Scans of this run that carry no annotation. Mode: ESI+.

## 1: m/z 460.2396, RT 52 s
102.054 359
147.055 89
149.053 178
149.073 95
151.071 86
155.083 186
173.091 999
177.031 147
197.128 139
201.086 912
202.088 125
215.139 261
225.122 107
231.096 84
259.093 123
327.096 347
330.129 358
439.162 111

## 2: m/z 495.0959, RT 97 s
191.001 111
197.011 34
209.012 201
227.023 383
228.024 36
245.033 972
246.036 89
263.043 97
343.050 181
344.051 40
361.060 999
362.064 157
363.062 32

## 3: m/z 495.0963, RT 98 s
183.031 51
191.001 120
209.012 242
227.022 336
245.033 956
246.037 103
263.040 73
301.059 54
343.049 197
361.059 999
362.061 178
363.059 38

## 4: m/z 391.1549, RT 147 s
84.082 317
102.092 33
130.086 999
131.088 87
136.060 34
192.102 71
255.134 695
256.137 53
311.196 376
312.200 47

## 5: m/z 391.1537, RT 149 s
84.081 251
130.086 999
131.091 60
149.025 43
192.100 79
254.129 51
255.133 429
256.136 47
311.194 314

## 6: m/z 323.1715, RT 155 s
95.087 103
110.072 54
120.080 58
124.083 37
132.076 588
136.088 62
138.088 83
140.082 116
153.134 40
164.106 733
165.107 92
182.093 265
183.096 41
186.086 229
192.101 999
193.106 193
236.083 40
296.199 43

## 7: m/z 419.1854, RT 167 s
84.081 66
130.087 62
192.139 53
209.129 47
210.150 114
258.185 218
275.211 359
276.196 901
277.199 176
284.111 36
294.209 49
303.209 51
317.187 37
321.217 473
322.220 126
335.197 92
339.228 999
340.232 145

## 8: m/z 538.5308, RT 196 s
84.046 190
86.097 470
102.057 320
120.080 297
129.101 999
136.074 357
157.132 197
185.091 232
187.111 202
200.141 255
211.144 190
213.088 342
213.125 225
215.140 327
243.133 192
427.252 225
481.264 539
536.286 212

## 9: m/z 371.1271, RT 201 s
120.081 51
125.019 42
129.099 58
142.076 40
148.075 390
149.082 44
150.090 49
166.086 999
167.087 65
200.034 51
228.034 117

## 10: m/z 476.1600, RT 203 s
120.078 56
129.102 62
187.111 49
314.130 39
327.121 41
329.144 86
355.123 58
367.216 33
402.135 48
403.145 84
415.143 78
416.146 33
430.156 999
431.157 256
432.162 113
433.172 31
476.160 537

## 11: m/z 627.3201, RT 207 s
215.141 32
229.119 31
479.991 37
541.999 57
560.031 36
569.314 42
623.029 78
624.035 999
625.038 180
627.320 993

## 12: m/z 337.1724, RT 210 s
124.076 103
136.076 343
137.081 33
164.070 999
165.073 69
182.081 220
183.085 32

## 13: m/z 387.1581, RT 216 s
126.092 53
138.089 44
180.101 999
181.106 121

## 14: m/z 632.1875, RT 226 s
179.047 34
534.220 999
535.225 282
536.222 88
552.230 182
553.229 61

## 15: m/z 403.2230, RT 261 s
157.099 102
176.108 125
180.102 209
183.117 79
199.148 80
200.107 101
211.147 98
218.116 332
235.117 204
236.129 691
237.132 95
260.126 85
278.138 999
279.143 113
298.238 764
299.241 133
351.233 93
369.238 85

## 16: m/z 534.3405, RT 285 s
109.102 34
148.061 33
344.223 137
345.225 34
362.233 999
363.237 268
395.250 41
445.228 45
447.236 42
463.237 46
465.259 63
481.242 81
483.260 41
515.301 41
517.346 40
531.362 88
532.369 95
534.346 132

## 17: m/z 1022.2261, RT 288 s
337.252 72
355.263 937
356.267 233
357.269 40
371.257 31
373.274 999
374.278 297
375.281 38
391.284 139
392.288 33

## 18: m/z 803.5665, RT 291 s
323.237 59
341.248 999
342.251 241
343.255 32
355.263 93
359.258 513
360.262 120
373.274 75
377.269 59
412.306 60

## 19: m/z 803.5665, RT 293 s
323.236 55
341.248 999
342.252 239
343.256 31
355.262 70
359.258 605
360.261 139
373.273 52
377.269 77
412.306 118

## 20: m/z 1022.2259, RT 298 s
337.253 88
355.263 700
356.267 182
373.274 999
374.277 272
375.283 31
391.285 651
392.289 163
817.585 47

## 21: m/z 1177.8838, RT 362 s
339.268 51
357.279 999
358.282 257
359.286 34
375.290 150
376.293 36
785.593 83
786.597 41

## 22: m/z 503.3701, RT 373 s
147.083 33
355.214 49
373.225 50
485.364 190
486.360 108
500.343 62
501.354 253
503.370 999

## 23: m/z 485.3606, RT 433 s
235.168 46
337.204 61
483.334 64
485.359 999

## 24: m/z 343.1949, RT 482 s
281.109 38
343.194 999

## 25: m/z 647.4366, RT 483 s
343.195 999
344.198 255
345.205 34
345.237 96
361.205 497
362.209 150

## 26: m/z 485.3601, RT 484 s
187.034 27
321.278 701
322.280 146
343.191 28
483.309 51
483.347 53
485.360 999

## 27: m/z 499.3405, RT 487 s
481.335 45
497.267 35
497.324 45
499.342 999

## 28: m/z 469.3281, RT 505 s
152.077 10
172.049 89
173.056 38
187.037 44
190.060 16
213.090 26
319.261 254
320.265 53
453.297 15
466.533 10
467.318 34
469.328 999

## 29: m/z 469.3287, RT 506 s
172.050 141
173.054 75
174.061 54
187.035 371
213.088 79
319.264 444
320.264 155
467.310 152
469.327 999

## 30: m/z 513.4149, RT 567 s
511.299 37
513.413 999

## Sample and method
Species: Mus musculus
MS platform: impact
Method: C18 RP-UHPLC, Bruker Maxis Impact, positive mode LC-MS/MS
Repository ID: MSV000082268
